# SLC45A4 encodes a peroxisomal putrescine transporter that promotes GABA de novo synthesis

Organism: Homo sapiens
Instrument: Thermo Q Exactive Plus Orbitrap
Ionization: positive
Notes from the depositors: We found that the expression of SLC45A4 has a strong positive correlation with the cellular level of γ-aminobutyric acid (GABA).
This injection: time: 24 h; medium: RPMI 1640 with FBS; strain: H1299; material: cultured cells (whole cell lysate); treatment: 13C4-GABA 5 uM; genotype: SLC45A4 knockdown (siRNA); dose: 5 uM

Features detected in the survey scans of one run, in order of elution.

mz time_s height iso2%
112.157 305 2.1e5 -
380.254 305 4.8e4 -
333.152 305 7.0e4 -
232.049 305 4.1e4 -
206.139 305 4.4e4 -
408.309 305 3.9e4 -
218.154 305 3.7e4 -
238.180 305 3.6e4 -
227.211 305 3.4e4 -
202.144 306 3.4e4 -
164.079 306 7.4e4 -
172.133 306 4.8e4 -
186.148 306 3.8e4 -
275.010 307 4.6e4 -
165.091 307 4.4e4 -
199.169 307 4.0e4 -
247.226 307 8.9e4 -
105.034 307 8.5e4 -
266.196 307 3.4e4 -
155.010 307 1.2e5 -
182.117 307 6.7e4 -
203.091 307 4.8e4 -
251.046 307 4.0e4 -
139.050 308 1.2e5 -
198.185 308 6.6e4 -
172.037 308 3.5e4 -
302.196 308 4.0e4 -
244.263 308 3.7e4 -
185.080 308 3.4e4 -
118.065 309 5.6e4 -
233.078 309 9.0e4 -
296.206 309 3.7e4 -
309.283 309 3.5e4 -
219.174 310 1.2e5 -
112.076 310 3.7e4 -
122.547 311 3.4e4 -
225.029 312 2.4e5 -
200.034 312 6.0e4 -
352.305 312 4.3e4 -
224.979 313 9.0e4 -
324.274 313 4.5e4 -
267.171 313 3.8e4 -
268.211 313 5.4e4 -
176.139 314 9.5e4 -
115.076 314 3.8e4 -
420.278 315 7.0e4 -
401.206 316 1.2e5 -
444.379 316 1.1e5 -
162.076 316 7.3e4 -
168.025 316 6.3e4 -
249.169 316 3.5e4 -
209.052 317 6.4e4 -
191.128 317 5.9e4 -
205.993 317 1.1e5 -
230.248 317 9.3e4 -
200.201 318 1.7e5 -
208.154 318 5.2e4 -
286.248 318 4.8e4 -
179.128 318 3.9e4 -
265.956 318 3.7e4 -
249.206 318 3.7e4 -
237.169 318 3.5e4 -
203.995 318 2.2e5 -
194.147 319 6.4e4 -
335.181 319 5.3e4 -
273.167 319 7.0e4 -
193.002 319 7.6e4 -
342.238 320 3.9e4 -
182.138 320 3.6e4 -
197.008 320 7.5e4 -
254.996 320 7.3e4 -
449.337 320 5.0e4 -
144.175 320 3.9e4 -
156.138 321 1.5e5 -
174.149 321 5.9e4 -
302.243 321 4.4e4 -
373.175 322 4.1e4 -
198.055 322 3.7e4 -
382.968 322 3.6e4 -
420.970 322 3.5e4 -
166.107 322 9.1e4 -
253.175 323 3.9e4 -
388.253 323 4.7e4 -
280.979 323 3.9e4 -
476.306 323 3.6e4 -
344.227 324 5.9e4 -
157.170 325 7.0e4 -
183.084 325 1.0e5 -
114.161 325 6.4e4 -
247.004 325 6.5e4 -
148.114 326 3.9e4 -
166.048 326 5.1e4 -
109.076 326 3.4e4 -
280.049 327 8.3e4 -
240.180 327 6.7e4 -
136.076 328 9.8e4 -
283.008 328 8.6e4 -
178.123 328 8.3e4 -
309.137 328 8.3e4 -
88.087 328 4.0e4 -
322.005 330 6.0e4 -
223.041 330 6.3e4 -
90.092 330 1.5e5 -
101.071 331 1.2e5 -
326.998 331 8.6e4 -
342.000 331 4.0e4 -
240.020 331 3.5e4 -
207.081 331 5.4e4 -
165.001 331 4.7e4 -
413.969 331 3.4e4 -
173.078 332 1.6e5 -
262.981 332 1.2e5 -
223.008 332 9.7e4 -
217.106 332 9.1e4 -
343.010 332 6.1e4 -
180.138 332 3.6e4 -
166.048 332 6.8e4 -
283.975 333 3.8e4 -
399.988 333 3.5e4 -
239.019 333 2.6e5 -
104.993 333 1.4e5 -
75.056 333 3.8e4 -
338.967 333 2.4e5 -
397.992 334 9.3e4 -
265.177 334 8.6e4 -
89.080 334 7.7e4 -
301.983 334 7.7e4 -
480.979 334 7.3e4 -
125.028 334 4.9e4 -
181.105 334 4.0e4 -
243.178 334 3.7e4 -
111.056 334 3.4e4 -
197.992 334 9.0e4 -
214.953 334 5.3e4 -
159.970 334 5.0e4 -
441.999 334 4.7e4 -
228.971 334 4.1e4 -
217.106 334 9.1e4 -
195.031 334 7.4e4 -
240.986 334 6.6e4 -
184.056 334 3.7e4 -
256.964 335 2.2e5 -
207.078 335 1.3e5 -
424.024 335 9.2e4 -
457.959 335 8.1e4 -
208.024 335 5.7e4 -
120.102 335 5.2e4 -
266.036 335 3.8e4 -
315.963 335 3.8e4 -
147.113 335 3.6e4 -
183.024 335 2.6e5 -
240.002 335 1.6e5 -
379.993 335 1.6e5 -
316.001 335 9.2e4 -
120.056 335 3.7e4 -
255.980 335 2.4e5 -
364.016 335 1.3e5 -
398.975 335 8.0e4 -
496.956 335 6.7e4 -
332.990 335 3.4e4 -
226.048 336 9.3e4 -
283.026 336 8.4e4 -
382.014 336 5.3e4 -
241.016 336 4.2e4 -
267.048 336 3.6e4 -
558.943 336 3.5e4 -
146.980 336 2.5e5 -
325.036 336 1.4e5 -
265.051 336 1.1e5 -
414.953 336 7.9e4 -
243.053 336 5.7e4 -
144.032 336 5.6e4 -
219.037 336 4.9e4 -
137.071 336 4.8e4 -
112.087 336 3.5e4 -
300.024 336 1.1e5 -
441.004 336 7.1e4 -
159.015 336 6.0e4 -
105.043 336 4.0e4 -
151.035 336 3.8e4 -
309.024 336 3.6e4 -
196.118 336 3.5e4 -
298.994 337 1.5e5 -
326.021 337 4.7e4 -
80.989 337 5.5e4 -
299.039 337 3.9e4 -
356.990 337 3.6e4 -
455.980 337 2.2e5 -
342.034 337 1.4e5 -
198.989 337 9.7e4 -
83.050 337 4.4e4 -
141.983 337 3.6e4 -
167.055 338 2.0e5 -
340.021 338 1.2e5 -
185.059 338 6.6e4 -
162.969 338 5.6e4 -
82.998 338 4.7e4 -
223.052 338 4.3e4 -
176.023 338 3.9e4 -
282.030 338 6.6e4 -
